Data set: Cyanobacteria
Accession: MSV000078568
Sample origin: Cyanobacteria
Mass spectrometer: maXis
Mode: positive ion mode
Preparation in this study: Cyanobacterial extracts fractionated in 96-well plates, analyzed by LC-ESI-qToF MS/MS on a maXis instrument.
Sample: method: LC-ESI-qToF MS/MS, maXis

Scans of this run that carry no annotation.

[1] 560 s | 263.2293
DOMINANT: [261.1307]
MINOR: [62.9917; 129.0673; 141.0908; 149.0167; 197.9750; 229.8599; 242.2386]

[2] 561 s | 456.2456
DOMINANT: [396.2347; 453.3260]
MAJOR: [119.0832; 120.9905; 137.1367; 163.1460; 189.1674; 205.1177; 229.1574; 235.0955; 247.1747; 305.9278; 316.1628; 321.8840; 351.1963; 374.2531; 378.0744; 386.2614; 388.0230; 393.2095; 394.3584; 401.2201; 413.2578; 419.2510; 421.3434; 421.3761; 438.2662; 439.2330; 452.7874; 453.2270; 453.4168; 454.2204; 454.3170]

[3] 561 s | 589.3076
DOMINANT: [313.2728; 337.2733]
MAJOR: [575.5027]
MINOR: [95.0882; 105.0707; 119.0854; 124.9551; 147.0799; 149.1339; 151.1449; 170.9794; 179.1516; 201.9614; 226.9521; 239.2362; 245.2276; 255.0737; 263.2359; 307.2865; 325.1199; 351.1245; 371.1584; 473.8386; 477.2017; 477.2589; 478.2115; 479.2633; 576.5001; 581.2076; 587.3392]
TRACE: [103.0897; 121.1000; 123.1202; 153.0557; 170.0821; 225.0329]

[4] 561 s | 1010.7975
DOMINANT: [313.2720; 337.2726; 575.5042]
MAJOR: [314.2776; 338.2778; 576.5070; 593.5110]
MINOR: [59.9500; 128.0813; 141.1332; 149.1331; 236.1552; 245.2327; 253.0614; 256.2569; 263.2351; 299.0730; 309.1901; 311.2682; 325.2373; 327.9159; 339.2664; 456.2783; 466.5478; 515.3370; 577.5135; 594.5151; 595.5341; 598.3257; 687.2727; 777.5468; 778.5369; 855.4441; 877.8645; 938.9787; 991.6273]

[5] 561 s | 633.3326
DOMINANT: [226.9616; 521.2367; 631.4323; 631.5676]
MAJOR: [173.0817; 191.1840; 253.0551; 254.7956; 259.2002; 281.0887; 284.2664; 301.0408; 362.9274; 385.2962; 395.2083; 419.2752; 421.2740; 430.9080; 432.2435; 456.2783; 467.0464; 487.1924; 491.2277; 494.5604; 498.8903; 508.1942; 521.3024; 522.2295; 541.4211; 563.1050; 569.3082; 590.3422; 590.5259; 630.4816; 631.3262; 631.4861]

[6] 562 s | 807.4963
DOMINANT: [285.2362; 286.2458; 497.3056; 498.3088; 585.4514; 804.5120; 805.4962]
MAJOR: [165.0883; 170.1056; 177.0859; 182.0849; 183.0715; 239.2411; 273.1436; 277.2262; 292.3029; 310.8894; 315.1097; 334.2008; 346.2996; 376.2432; 429.3078; 442.2992; 446.2117; 455.3399; 461.3243; 501.3467; 524.3188; 549.4879; 551.1354; 552.2798; 565.5253; 587.4843; 654.1295; 804.5550; 805.5981]

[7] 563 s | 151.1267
DOMINANT: [135.1045]
MAJOR: [120.0810; 122.0983; 134.0990; 136.1071; 151.1293]
MINOR: [91.0596; 106.0663; 108.0797; 119.0855; 121.0842; 139.0634; 149.1089]

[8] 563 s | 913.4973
DOMINANT: [777.5457]
MAJOR: [778.5496]
MINOR: [141.1310; 170.0874; 176.1182; 177.0224; 215.0312; 249.2213; 299.0938; 301.1722; 313.2712; 333.2481; 338.2754; 373.1776; 383.1983; 390.2761; 393.6676; 426.3613; 483.3185; 497.2947; 575.5082; 590.3232; 590.3619; 592.4037; 603.2662; 614.3754; 634.1843; 651.4506; 683.3045; 733.7823; 752.5318; 777.3201; 779.5574; 825.3445; 909.8658; 910.4660]

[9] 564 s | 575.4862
DOMINANT: [129.0513; 133.1035; 137.1297; 158.9573; 163.1435; 169.0251; 203.0599; 220.7429; 248.0478; 264.2439; 295.2147; 313.2780; 316.2264; 336.2947; 342.3380; 371.1660; 373.8809; 385.2298; 389.2938; 407.1870; 408.8910; 413.2515; 432.2930; 507.1899; 540.5417; 545.3538; 572.5074; 573.3046; 573.3428; 573.4155; 573.9064]
MAJOR: [121.1021; 328.1609; 369.3629; 420.2781; 572.4115]

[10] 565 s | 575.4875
DOMINANT: [313.2722; 560.2273; 573.3383; 573.8430]
MAJOR: [99.0394; 109.1015; 163.1454; 165.0494; 177.1674; 203.0594; 213.0714; 231.0763; 238.8743; 242.1324; 279.0203; 286.2819; 319.2520; 347.1875; 349.2369; 399.2359; 419.3476; 442.8669; 499.2178; 507.2828; 524.2715; 532.3565; 556.6917; 559.4485; 564.1521; 572.3248; 572.4868; 572.5902; 572.8568; 573.4308; 573.8096; 573.8859]

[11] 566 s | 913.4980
DOMINANT: [777.5480; 778.5458]
MAJOR: [313.2752; 497.3087; 779.5499; 910.5511]
MINOR: [111.1161; 139.1122; 158.9720; 173.0446; 213.1266; 221.2303; 226.9425; 233.1161; 234.2201; 269.1459; 281.2480; 288.2917; 293.0813; 299.0687; 455.2789; 468.3790; 471.2510; 475.3326; 475.4150; 575.5051; 582.2426; 633.3557; 634.1470; 673.5288; 739.6660; 784.5397; 843.4965; 867.3245; 911.4526; 911.5725]

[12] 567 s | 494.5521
DOMINANT: [338.2269; 338.6698; 427.3015; 468.2889; 491.2986; 492.5548]
MAJOR: [121.0976; 158.9671; 165.0802; 225.1121; 242.2844; 290.9329; 291.2621; 327.1999; 337.2836; 355.2039; 387.2115; 397.1876; 406.6846; 425.2640; 431.4282; 449.3512; 454.2144; 455.3005; 455.3472; 456.3497; 462.2380; 463.2780; 485.3181; 491.4252; 492.3871]

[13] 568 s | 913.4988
DOMINANT: [777.5458; 778.5470]
MAJOR: [497.3055; 779.5466; 911.5067]
MINOR: [199.1968; 227.0476; 245.2322; 288.9138; 313.2739; 337.2799; 344.2580; 376.1573; 414.2950; 436.2642; 449.3765; 481.3073; 498.3129; 521.3093; 521.3514; 539.3342; 568.3567; 579.3182; 588.4717; 607.2515; 633.3512; 675.5084; 777.0906; 777.4623; 778.6830; 781.5578; 823.3987; 824.3884; 910.4516; 910.5659; 913.5001]

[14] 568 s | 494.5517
DOMINANT: [93.0695; 115.1110; 141.1306; 207.1741; 226.9523; 242.2798; 259.0397; 263.2353; 268.2950; 270.3094; 325.1794; 350.2046; 362.7278; 362.9153; 391.3175; 433.3065; 447.1231; 461.4215; 491.3680; 492.5466]

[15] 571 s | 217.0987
DOMINANT: [215.1259]
MAJOR: [131.0023; 159.0977; 206.9681; 215.0892]

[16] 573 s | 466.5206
DOMINANT: [137.1321; 172.1120; 177.1334; 199.1691; 214.2498; 242.2802; 283.2677; 293.1093; 315.1554; 316.2300; 332.1411; 380.1546; 381.3426; 390.0008; 426.1269; 427.3763; 451.3745; 463.2891; 463.3474; 463.7682; 464.3037]
MAJOR: [251.0399; 255.1164; 286.0302; 338.1800; 384.9799]

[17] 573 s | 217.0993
DOMINANT: [215.1292]
MAJOR: [133.1632; 173.9256; 215.0864]

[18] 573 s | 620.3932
DOMINANT: [137.1344; 144.0745; 173.0738; 184.8902; 197.9692; 233.1137; 279.1906; 307.1170; 317.1541; 363.2931; 386.2927; 401.9288; 417.1597; 420.8820; 433.2947; 488.8889; 549.2450; 576.5214; 603.5932; 609.4239; 610.3918; 617.4443; 617.9332; 618.3295; 618.4263]
MAJOR: [617.3699; 618.5193; 618.6418; 618.7321]

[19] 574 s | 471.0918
DOMINANT: [172.1146]
MAJOR: [116.0545; 468.5381; 469.2913]
MINOR: [118.0501; 128.1437; 172.0157; 173.1178; 175.0165; 183.0663; 185.1937; 189.0200; 200.9536; 258.1415; 265.9692; 268.0236; 268.9742; 271.0272; 286.0344; 288.0261; 334.3280; 342.1877; 352.0997; 375.2062; 399.3172; 408.7872; 439.4590; 442.3290; 453.3938; 467.5475; 468.2810; 468.3423; 468.4347; 469.0832; 469.3805; 469.5464]

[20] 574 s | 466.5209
DOMINANT: [116.0547; 172.1166; 184.9014; 191.2311; 214.2574; 242.2850; 257.0399; 258.1703; 265.9644; 268.1037; 381.1529; 383.1793; 427.3688; 433.7595; 437.8464; 451.3119; 463.7791]
MAJOR: [272.8711; 463.3039]

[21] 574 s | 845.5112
DOMINANT: [777.5480]
MAJOR: [778.5543; 779.5580]
MINOR: [173.0794; 209.0173; 218.1233; 226.9662; 313.2657; 331.1960; 343.0605; 383.2533; 398.1413; 405.3391; 448.2107; 479.1465; 487.3074; 491.3246; 497.3058; 498.3086; 521.3057; 555.2192; 561.3112; 585.4531; 600.2604; 604.2983; 615.5009; 616.5010; 627.2406; 652.3401; 778.0755; 799.5368; 800.5250; 811.4492; 812.5350; 841.5974; 843.4995]

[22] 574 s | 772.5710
DOMINANT: [497.3089; 521.3083]
MAJOR: [313.2737; 337.2718; 498.3096; 575.5046]
MINOR: [105.0668; 119.0878; 158.9692; 185.0480; 221.2283; 226.9501; 235.2149; 239.2367; 245.2206; 263.2348; 265.2433; 305.2501; 314.2792; 315.2871; 331.1561; 341.2683; 356.9133; 385.2930; 403.2109; 430.9106; 473.1035; 522.3153; 531.2394; 555.2961; 576.5059; 584.5278; 593.5106; 602.5340; 615.5046; 769.6169]

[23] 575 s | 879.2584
DOMINANT: [471.1058; 473.1032]
MAJOR: [472.1081; 474.1074]
MINOR: [116.0538; 172.1142; 268.0227; 286.0410; 287.0367; 354.7553; 457.8870; 474.7884; 475.0964; 815.4948]
TRACE: [145.0899; 158.9677; 173.1242; 192.9821; 226.9513; 283.2680; 301.1505; 327.9381; 337.2739; 351.1894; 353.2672; 383.2494; 406.0524; 417.2945; 468.8893; 469.2808; 497.3029; 536.8671; 585.2543; 634.3503; 877.4857; 877.5630]

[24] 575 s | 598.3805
DOMINANT: [313.2701; 314.2763; 577.5094; 595.3769; 595.9152; 596.4131]
MAJOR: [167.1832; 177.1201; 232.0850; 254.1416; 263.2420; 313.3248; 315.2814; 337.2737; 338.2744; 339.2769; 358.7717; 374.3002; 421.2737; 460.8751; 461.2596; 491.2805; 527.2652; 558.4404; 567.8500; 576.5034; 586.3893; 587.4063; 587.9085; 588.8990; 594.8557; 595.3022; 595.5190]
MINOR: [152.0359; 161.1344; 426.9114]

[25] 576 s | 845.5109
DOMINANT: [777.5471]
MAJOR: [497.3081; 778.5488]
MINOR: [226.9490; 231.0193; 239.2408; 259.0762; 283.2608; 301.2133; 313.2790; 314.2728; 332.2642; 337.2986; 340.2245; 365.2302; 365.3131; 426.2621; 455.3493; 494.5578; 499.3033; 519.4413; 521.3058; 585.4474; 587.4498; 590.3611; 615.4970; 617.5001; 779.5556; 799.5272; 800.5449; 811.4807; 812.4543; 813.4599; 827.4618; 842.5040; 843.5164]

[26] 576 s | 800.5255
DOMINANT: [624.5145]
MAJOR: [264.2727; 346.9214; 387.2981; 433.2199; 441.2615; 469.5648; 488.2070; 510.8705; 523.3027; 577.2521; 625.5222; 626.5568; 627.4705; 694.5308; 730.9331; 735.4368; 783.8671]
MINOR: [165.0216; 184.8928; 223.1317; 313.2755; 343.1297; 394.1922; 430.9247; 444.9973; 464.8044; 497.3114; 529.4009; 575.2987; 584.5648; 643.7993; 651.2973; 660.7858; 666.5221; 779.4894]

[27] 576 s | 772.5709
DOMINANT: [313.2716; 337.2719; 497.3077]
MAJOR: [239.2353; 263.2351; 521.3079; 575.5003; 576.5085]
MINOR: [113.9613; 137.0994; 147.1165; 178.9997; 185.0427; 203.1817; 204.0561; 207.1772; 226.9487; 236.2009; 245.2256; 314.2761; 331.2821; 338.2769; 355.2943; 447.3844; 475.3233; 498.3116; 499.3261; 511.2798; 524.2270; 577.5167; 593.5123; 602.5367; 743.5903; 747.3983; 751.1506; 756.6351]

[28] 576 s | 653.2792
DOMINANT: [283.2586; 407.2189; 421.2422; 422.2394; 451.2347; 465.2248; 466.2329; 503.2371; 504.2430; 523.3039; 537.2571; 549.2870; 566.2867; 566.3297; 575.2615; 593.2728; 607.2957; 635.2844; 650.4488]
MAJOR: [233.1592; 284.1489; 291.7856; 295.2385; 297.2760; 300.1300; 423.2623; 461.2425; 463.9983; 492.2176; 495.2455; 547.2443; 565.2766; 605.1776; 621.4026; 621.9329; 633.8428]

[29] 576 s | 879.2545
DOMINANT: [471.1047]
MAJOR: [172.1150; 286.0301; 473.1035]
MINOR: [204.0902; 211.2028; 226.9522; 237.9992; 243.9443; 253.9926; 254.9797; 264.9718; 270.0224; 288.0289; 296.0081; 313.2719; 330.0122; 345.0229; 363.9227; 433.2365; 455.2247; 466.5328; 472.1066; 474.1085; 517.1448; 559.8376; 564.4983; 583.2427; 648.3456; 676.8699; 697.4445; 768.3424; 777.5458; 815.0132; 815.5472; 876.4508]

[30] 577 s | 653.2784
DOMINANT: [422.2480; 451.2101; 466.2295; 492.2158; 503.2388; 549.2823; 566.2826; 620.9034; 651.2368]
MAJOR: [168.0616; 304.1484; 326.1850; 339.2196; 375.1089; 379.9177; 407.2180; 414.2144; 427.3184; 452.2247; 476.2579; 522.2913; 534.2321; 547.2344; 551.2669; 565.3021; 567.2855; 570.0186; 575.2623; 587.2616; 590.5496; 594.2823; 635.3013; 649.4717; 650.4426; 651.3256; 651.4153]

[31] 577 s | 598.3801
DOMINANT: [313.2703; 314.2759; 338.2763; 595.3817; 596.3794; 596.4097]
MAJOR: [109.0954; 113.0605; 138.1403; 143.9956; 216.9577; 258.2496; 272.1938; 290.1464; 315.2753; 319.9841; 324.1795; 329.1165; 333.1859; 339.2773; 355.1780; 390.2323; 430.9122; 528.4033; 555.2666; 565.9078; 573.0532; 577.5088; 578.5434; 587.4012; 588.4241; 591.4008; 594.6179; 595.9128; 596.0353; 596.5997]

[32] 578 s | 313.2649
DOMINANT: [103.0393; 107.9722; 109.1289; 126.0719; 137.0903; 139.1150; 154.0223; 216.0302; 239.2345; 257.2439; 258.2532; 293.0824; 299.0182; 305.0101; 311.1316]
MAJOR: [311.1562]

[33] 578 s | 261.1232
DOMINANT: [145.9530; 186.1559; 187.9246; 196.1094; 208.1408; 259.0755; 259.2774; 259.3030]

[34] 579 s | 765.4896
DOMINANT: [469.2801; 470.2881; 537.2999]
MAJOR: [133.1128; 147.1162; 158.9676; 185.0446; 201.1199; 229.1637; 235.1354; 261.1935; 263.1230; 270.8633; 285.2446; 288.9147; 313.2676; 321.1423; 341.1982; 379.2246; 381.1604; 402.9351; 424.8920; 430.8800; 437.2218; 459.3182; 497.3145; 522.6029; 541.3059; 561.9118; 585.4464; 603.4688; 623.3240; 695.4184; 730.4880; 763.2399; 763.5049]

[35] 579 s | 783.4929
DOMINANT: [781.5072]
MAJOR: [185.0437; 301.0872; 469.2783; 541.3005; 693.4157; 694.4165; 779.5598; 780.5603]
MINOR: [171.1113; 181.0433; 226.9464; 265.2683; 282.2767; 319.1950; 355.0287; 385.1864; 408.9156; 415.1726; 430.9130; 470.2782; 473.3628; 501.2934; 535.2820; 542.2983; 555.3207; 569.3239; 584.5247; 602.5336; 603.5416; 604.5443; 611.3771; 665.4235; 694.4724; 695.4222; 764.5035]

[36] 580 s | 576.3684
DOMINANT: [574.4094]
MAJOR: [311.0015; 565.3878; 565.9169; 573.9033]
MINOR: [95.0863; 134.0878; 158.9599; 166.0944; 177.1096; 210.1128; 234.1325; 257.2532; 276.1505; 277.0472; 291.8878; 309.1307; 311.0366; 326.8863; 408.7583; 409.7646; 421.2495; 442.7886; 476.2757; 540.3661; 566.9026; 573.2918; 573.3362; 573.4324; 574.5387]

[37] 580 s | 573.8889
DOMINANT: [120.9862; 121.0584; 133.0829; 173.0739; 210.1114; 221.2250; 223.1645; 226.9431; 227.1260; 233.1745; 254.1450; 289.1749; 312.9201; 419.1084; 438.0705; 439.7461; 463.2548; 463.8958; 509.3925; 532.1927; 534.8075; 540.3430; 540.4262; 554.4984; 559.3015; 565.4026; 565.8901; 566.3953; 570.3112; 570.5750; 571.4294]

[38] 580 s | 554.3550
DOMINANT: [417.2410; 543.8868; 551.3563; 551.8230; 551.9022; 552.3641]
MAJOR: [166.0918; 174.1644; 215.1448; 217.0839; 284.3032; 297.3105; 299.1143; 305.1731; 311.2981; 342.3454; 351.1515; 351.1925; 358.7568; 397.2955; 402.2919; 486.9202; 500.3134; 517.3715; 519.3056; 519.8543; 533.5031; 539.1735; 551.4910; 551.6357; 552.7056]

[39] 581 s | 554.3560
DOMINANT: [543.3762; 551.3560; 551.6236; 552.3882]
MAJOR: [113.1343; 144.0861; 210.1131; 253.1430; 254.1427; 258.9370; 276.1543; 311.2323; 413.4245; 417.2408; 424.3083; 446.3279; 516.8453; 525.3517; 539.5233; 543.8796; 544.3890; 550.9061; 551.8925; 552.6372]
MINOR: [177.1134; 257.2653; 333.1873; 480.1205; 518.3525; 545.3971; 545.8823; 547.7805]

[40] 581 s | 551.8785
DOMINANT: [262.2492; 417.2345; 543.3741; 543.8843]
MAJOR: [166.0888; 173.1310; 175.0947; 183.2028; 210.1167; 231.1005; 252.2701; 276.1647; 280.2508; 315.2464; 336.2574; 380.2739; 397.2032; 426.2654; 428.2559; 465.2625; 467.1742; 477.1172; 481.2548; 483.2556; 499.3468; 501.3406; 516.2665; 519.3949; 527.9588; 532.5113; 533.5154; 536.9892; 544.3865; 548.3115; 549.3531]
